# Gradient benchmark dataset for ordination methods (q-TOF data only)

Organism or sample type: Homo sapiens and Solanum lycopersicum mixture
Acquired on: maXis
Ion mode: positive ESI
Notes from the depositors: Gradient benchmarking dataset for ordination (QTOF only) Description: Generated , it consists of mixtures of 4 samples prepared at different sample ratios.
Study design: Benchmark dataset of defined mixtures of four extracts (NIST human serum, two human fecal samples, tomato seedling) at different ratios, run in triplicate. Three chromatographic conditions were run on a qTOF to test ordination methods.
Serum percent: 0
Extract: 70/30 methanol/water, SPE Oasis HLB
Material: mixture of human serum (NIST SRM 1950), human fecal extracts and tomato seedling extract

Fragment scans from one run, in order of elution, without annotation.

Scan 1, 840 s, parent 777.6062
major (over 50%) | 401.268,775.540
minor (up to 15%) | 165.094,331.272,336.263,401.190,402.270,403.281,493.289,497.306,498.311,519.283,523.383

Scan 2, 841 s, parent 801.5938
major (over 50%) | 521.310
minor (up to 15%) | 263.244,313.269,369.133,519.297,522.313,523.314

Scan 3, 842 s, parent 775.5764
major (over 50%) | 497.309,519.292
moderate (15 to 50%) | 498.311,520.296
minor (up to 15%) | 185.039,239.237,243.087,261.221,313.278,314.284,335.262,336.256,337.278,401.268,475.329,499.324,521.294

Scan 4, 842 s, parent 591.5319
major (over 50%) | 261.224,313.274,335.259
moderate (15 to 50%) | 314.277,336.264
minor (up to 15%) | 95.086,109.101,121.100,123.118,135.117,145.101,149.131,159.118,161.131,173.132,239.237,243.212,257.249,262.224,317.249,573.492,574.496

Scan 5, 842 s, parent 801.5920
major (over 50%) | 521.307
moderate (15 to 50%) | 522.313
minor (up to 15%) | 109.101,127.039,147.113,180.059,201.083,263.243,290.260,313.266,336.278,337.279,338.281,339.286,499.248,499.329

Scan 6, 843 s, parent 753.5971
major (over 50%) | 313.273
moderate (15 to 50%) | 261.223,314.278,335.258
minor (up to 15%) | 93.072,119.088,133.103,145.103,147.118,149.137,173.134,239.231,279.206,313.225,317.247,336.262,346.242,369.247,573.486,574.505,591.504,643.460

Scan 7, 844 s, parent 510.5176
major (over 50%) | 208.207
moderate (15 to 50%) | 226.216
minor (up to 15%) | 82.065,196.206,209.211,227.222,236.237,254.251,264.270,283.262,284.298

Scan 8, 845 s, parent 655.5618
major (over 50%) | 145.062,233.226,251.237,280.264,308.258
moderate (15 to 50%) | 106.048,121.103,163.073,252.241,326.269,395.290,413.300
minor (up to 15%) | 107.087,116.036,137.134,151.156,234.229,298.276,309.266,396.303,414.298,637.518

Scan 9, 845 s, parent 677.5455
major (over 50%) | 435.283,590.479
moderate (15 to 50%) | 128.029,348.251,436.288,591.485,659.501
minor (up to 15%) | 173.135,355.280,371.270,417.282,453.299,544.463,567.457,572.476,573.472,633.022,660.503,674.511,675.520

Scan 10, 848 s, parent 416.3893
major (over 50%) | 151.076
moderate (15 to 50%) | 150.066,191.108
minor (up to 15%) | 105.069,119.084,121.106,122.074,123.080,135.081,138.068,152.081,173.097,177.093,192.112,205.123,357.150

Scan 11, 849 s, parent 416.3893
major (over 50%) | 151.075
moderate (15 to 50%) | 150.068,191.107
minor (up to 15%) | 122.072,152.082,163.075,164.083,177.091,192.110,205.124

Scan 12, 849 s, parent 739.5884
major (over 50%) | 461.287
moderate (15 to 50%) | 462.289,637.516
minor (up to 15%) | 117.090,233.172,306.279,335.249,337.275,359.258,463.296,597.480,627.468,638.511,661.522

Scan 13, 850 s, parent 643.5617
major (over 50%) | 343.263,344.245

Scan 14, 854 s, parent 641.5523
major (over 50%) | 321.239,322.247,323.254,343.264,357.245,365.267
moderate (15 to 50%) | 149.134,175.145,219.209,397.317,603.531

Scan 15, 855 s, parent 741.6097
major (over 50%) | 149.001,304.267,402.273,639.531,739.557
moderate (15 to 50%) | 116.080,121.104,165.093,201.050,211.158,219.173,306.283,333.150,597.485,627.460,629.418

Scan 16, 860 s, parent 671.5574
major (over 50%) | 277.253,295.262,377.267
moderate (15 to 50%) | 95.084,161.132,278.232,278.264,309.240,321.240,611.518,612.506,613.507

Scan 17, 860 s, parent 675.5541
major (over 50%) | 377.268
moderate (15 to 50%) | 321.242
minor (up to 15%) | 125.020,277.256,295.272,296.261,310.250,322.244,323.263,378.268,379.272,401.269,574.505,590.475,599.490,672.527,673.539

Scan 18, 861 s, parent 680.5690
major (over 50%) | 377.274,401.267
moderate (15 to 50%) | 378.271,402.271,677.529,678.534
minor (up to 15%) | 113.057,119.085,137.099,303.278,323.259,379.267,401.225,403.288,404.296,570.464,571.460

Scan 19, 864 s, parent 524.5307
major (over 50%) | 264.269
moderate (15 to 50%) | 265.273,282.276
minor (up to 15%) | 140.071,213.041,236.230,252.267,283.278

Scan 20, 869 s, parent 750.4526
major (over 50%) | 709.381
moderate (15 to 50%) | 710.385,711.376
minor (up to 15%) | 123.117,134.982,149.134,165.095,277.143,619.461,621.503,627.460,709.302,712.378,747.470

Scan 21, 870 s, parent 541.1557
major (over 50%) | 256.265,311.292
moderate (15 to 50%) | 137.058,283.266,283.285,284.284,300.060
minor (up to 15%) | 257.273,283.026,285.293,299.073,301.060,510.229

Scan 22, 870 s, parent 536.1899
major (over 50%) | 167.056,299.063
moderate (15 to 50%) | 225.041,282.276,300.062,301.062,344.974,415.035
minor (up to 15%) | 149.045,150.042,223.064,226.041,239.093,240.095,262.252,281.051,282.050,326.960,336.799,359.025,426.814,503.099

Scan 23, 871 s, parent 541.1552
major (over 50%) | 256.263,283.266,284.297,311.292
moderate (15 to 50%) | 102.084,109.105,165.061,167.058,169.043,181.088,201.016,238.253,256.174,282.281,285.299,312.298,361.020,417.041

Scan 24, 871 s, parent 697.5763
major (over 50%) | 571.466,573.495,575.503
moderate (15 to 50%) | 135.115,169.029,183.037,190.900,335.250,336.262,417.263,637.541,695.508,695.554

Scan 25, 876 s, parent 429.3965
major (over 50%) | 165.091
moderate (15 to 50%) | 177.092,191.106,205.122
minor (up to 15%) | 109.101,119.086,137.095,149.097,161.095,163.111,164.081,166.095,175.111,177.127,178.096,179.104,201.129,215.143,219.138,220.139,233.153,401.341

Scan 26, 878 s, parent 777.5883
major (over 50%) | 497.305,521.309
moderate (15 to 50%) | 85.026,239.246,273.025,313.283,331.261,335.157,498.310

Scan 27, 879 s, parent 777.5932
major (over 50%) | 497.307,521.309
moderate (15 to 50%) | 337.277,498.311
minor (up to 15%) | 91.038,119.084,127.037,164.111,185.043,223.066,243.078,263.235,300.878,313.273,329.246,475.323,499.317,522.314,523.332,615.502,775.600

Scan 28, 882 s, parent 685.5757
major (over 50%) | 573.483,682.549,683.555
moderate (15 to 50%) | 95.088,109.101,117.046,125.132,133.095,223.098,313.266,323.256,403.286,404.294,443.358,571.471,574.502,683.497

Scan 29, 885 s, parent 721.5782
major (over 50%) | 445.291,597.490
moderate (15 to 50%) | 135.118,148.994,335.248,359.260,446.302,655.492,656.480
minor (up to 15%) | 79.054,125.020,127.016,148.973,165.090,167.002,183.041,373.236,445.131,461.254,467.259,607.402,613.486

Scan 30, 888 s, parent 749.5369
major (over 50%) | 401.265,681.500,682.508
moderate (15 to 50%) | 402.269
minor (up to 15%) | 125.025,202.034,214.134,299.235,325.210,333.175,525.846,683.500,709.378,710.387,711.367,712.396

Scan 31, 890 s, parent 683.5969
major (over 50%) | 401.266,681.507
moderate (15 to 50%) | 402.268,573.493
minor (up to 15%) | 125.020,126.023,147.121,169.024,187.150,197.086,261.220,313.271,362.297,403.270,547.470,571.475,572.469,603.465,621.492,623.496,681.387

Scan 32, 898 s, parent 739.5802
major (over 50%) | 148.993,377.275,629.486
moderate (15 to 50%) | 81.070,111.120,134.981,378.272,737.445

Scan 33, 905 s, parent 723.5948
major (over 50%) | 148.997,361.271,445.295
moderate (15 to 50%) | 446.301,575.501,595.466,597.490,721.539
minor (up to 15%) | 134.983,135.118,147.122,173.139,362.281,446.224,447.324,467.225,467.251,593.454,596.474,610.451,663.529,664.548

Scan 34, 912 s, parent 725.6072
major (over 50%) | 134.982,149.002,705.439
moderate (15 to 50%) | 156.971,363.288,364.285,473.204,572.479,575.523,593.455,594.454,597.477,598.489,611.470,612.475,641.504,657.552,665.560,685.434,686.425,723.497,723.530

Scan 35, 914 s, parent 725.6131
major (over 50%) | 148.997,363.284,597.492
moderate (15 to 50%) | 134.979,139.110,156.968,167.010,364.288,593.444,598.488,665.540,666.521,686.423,705.403,723.410,723.485,723.566
minor (up to 15%) | 451.223,576.519,666.560

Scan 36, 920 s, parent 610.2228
major (over 50%) | 239.095,285.009,299.061,355.071,356.071
moderate (15 to 50%) | 167.054,221.085,225.041,281.052,286.014,303.021,418.992
minor (up to 15%) | 240.098,268.979,287.013,300.068,301.056,344.978,357.062,373.084,415.036,420.006

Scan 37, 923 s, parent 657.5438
major (over 50%) | 377.266
moderate (15 to 50%) | 378.270
minor (up to 15%) | 88.979,105.069,125.022,295.258,375.253,379.277,401.261,556.491,597.479

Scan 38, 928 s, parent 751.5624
major (over 50%) | 683.520
moderate (15 to 50%) | 401.264,403.280,684.528
minor (up to 15%) | 123.040,323.196,402.270,684.426,685.531,709.359,710.383,711.379

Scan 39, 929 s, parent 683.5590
major (over 50%) | 401.266
moderate (15 to 50%) | 402.269
minor (up to 15%) | 125.021,299.231,341.235,403.278,404.278

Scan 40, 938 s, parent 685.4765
major (over 50%) | 401.268,683.530
moderate (15 to 50%) | 261.230,402.272

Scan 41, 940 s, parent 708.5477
major (over 50%) | 495.267,551.331,607.391
moderate (15 to 50%) | 439.201,496.267,552.332,608.397,663.454,664.459
minor (up to 15%) | 134.983,383.140,440.217,441.204,495.170,497.276,551.257,553.345,573.486,574.497,595.477,609.402,665.450

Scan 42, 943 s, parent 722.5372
major (over 50%) | 685.436
minor (up to 15%) | 149.000,439.208,495.267,496.269,551.329,552.348,593.442,597.484,607.391,608.399,663.461,664.460,686.437

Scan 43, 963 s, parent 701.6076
major (over 50%) | 516.027

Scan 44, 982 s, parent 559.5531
major (over 50%) | 172.040

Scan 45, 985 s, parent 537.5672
major (over 50%) | 282.279
moderate (15 to 50%) | 281.297,283.283,299.307
minor (up to 15%) | 283.216,284.292,285.816,299.247,300.307,311.293,381.793,426.794
